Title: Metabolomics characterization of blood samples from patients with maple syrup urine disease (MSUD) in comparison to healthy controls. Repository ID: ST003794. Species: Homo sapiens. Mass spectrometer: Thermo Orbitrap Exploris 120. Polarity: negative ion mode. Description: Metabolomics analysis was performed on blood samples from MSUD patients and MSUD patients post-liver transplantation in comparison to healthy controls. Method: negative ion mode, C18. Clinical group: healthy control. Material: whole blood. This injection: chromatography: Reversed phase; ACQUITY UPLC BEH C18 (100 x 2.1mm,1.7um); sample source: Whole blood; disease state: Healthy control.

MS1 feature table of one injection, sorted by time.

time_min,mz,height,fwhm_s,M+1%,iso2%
2.54,431.195,2.7e5,3,-,-
2.54,432.193,2.3e5,3,-,-
2.54,690.399,2.1e5,3,-,-
2.54,950.532,1.7e5,5,-,-
2.54,475.379,1.3e5,11,-,-
2.54,918.534,1.3e5,5,-,-
2.54,743.451,1.2e5,7,-,-
2.54,339.194,1.0e5,2,-,-
2.54,218.031,9.9e4,7,-,-
2.54,341.196,8.5e4,8,-,-
2.54,874.541,7.2e4,2,-,-
2.54,341.306,6.9e4,4,-,-
2.54,96.020,6.3e4,3,-,-
2.55,203.082,5.8e5,68,-,-
2.55,590.383,3.3e5,3,37,-
2.55,826.488,2.8e5,11,-,-
2.55,904.555,2.7e5,6,65,-
2.55,146.966,2.5e5,9,-,-
2.55,785.480,1.8e5,10,-,-
2.55,501.395,1.8e5,9,-,-
2.55,627.414,1.6e5,2,-,-
2.55,855.522,1.5e5,9,-,-
2.55,618.378,1.5e5,2,-,-
2.55,657.478,1.4e5,6,-,-
2.55,580.326,1.4e5,3,-,-
2.55,419.239,1.2e5,4,-,-
2.55,745.466,1.2e5,2,-,-
2.55,896.492,1.1e5,7,-,-
2.55,507.370,1.1e5,21,-,-
2.55,85.171,1.0e5,12,-,-
2.55,819.485,9.8e4,9,-,-
2.55,700.528,8.0e4,4,-,-
2.55,363.252,6.5e5,4,30,-
2.55,573.453,3.1e5,10,-,-
2.55,746.514,3.1e5,12,-,-
2.55,70.312,2.7e5,2,-,-
2.55,588.511,2.3e5,3,-,-
2.55,873.496,2.1e5,9,-,-
2.55,519.406,1.9e5,16,-,-
2.55,242.176,1.2e5,4,-,-
2.55,416.310,1.0e5,4,-,-
2.55,867.587,9.9e4,5,-,-
2.55,381.174,9.0e4,2,-,-
2.55,890.539,8.8e4,2,-,-
2.55,387.273,6.1e5,4,26,-
2.55,563.505,6.0e5,2,29,-
2.55,425.364,5.8e5,3,28,-
2.55,900.524,4.4e5,5,50,-
2.55,810.493,4.1e5,11,55,-
2.55,327.254,3.5e5,4,-,-
2.55,871.691,3.1e5,29,57,-
2.55,701.594,2.7e5,3,48,-
2.55,544.341,2.4e5,2,-,-
2.55,66.010,2.3e5,80,-,-
2.55,596.334,1.8e5,2,-,-
2.55,627.539,1.6e5,3,-,-
2.55,258.243,1.5e5,3,-,-
2.55,892.516,1.5e5,4,-,-
2.55,488.359,1.4e5,2,-,-
2.55,916.519,1.3e5,10,-,-
2.55,293.176,1.3e5,7,-,-
2.55,547.437,1.2e5,4,-,-
2.55,379.226,1.2e5,2,-,-
2.55,762.492,1.1e5,3,-,-
2.55,349.236,9.8e4,3,-,-
2.55,574.351,9.1e4,3,-,-
2.56,506.325,4.3e5,4,-,-
2.56,890.503,3.4e5,9,-,-
2.56,343.266,2.9e5,5,-,-
2.56,403.264,2.5e5,7,-,-
2.56,613.523,2.2e5,1,-,-
2.56,559.472,1.8e5,3,53,-
2.56,785.581,1.3e5,6,-,-
2.56,491.374,1.2e5,5,-,-
2.56,283.269,1.0e5,4,-,-
2.56,760.477,9.6e4,6,-,-
2.56,203.087,9.1e4,3,-,-
2.56,800.472,3.1e5,8,-,-
2.56,256.227,2.5e5,2,-,-
2.56,715.567,1.4e5,7,-,-
2.56,628.362,9.4e4,2,-,-
2.56,502.398,8.8e4,5,-,-
2.56,472.364,7.9e4,4,-,-
2.57,389.291,4.2e5,7,22,-
2.57,768.545,2.5e5,13,-,-
2.57,522.321,1.8e5,2,41,-
2.57,872.530,1.4e5,10,48,-
2.57,574.456,1.2e5,7,-,-
2.57,450.299,3.6e5,3,29,-
2.57,521.385,1.6e5,9,-,-
2.57,659.547,9.9e4,5,-,-
2.57,814.488,8.3e4,4,-,-
2.57,497.167,8.2e4,14,-,-
2.58,585.352,3.4e5,4,38,-
2.58,508.340,2.0e5,4,-,-
2.58,552.463,1.7e5,2,-,-
2.58,608.393,1.4e5,2,-,-
2.58,507.329,1.2e5,4,-,-
2.58,707.594,1.2e5,7,-,-
2.58,545.422,1.1e5,4,-,-
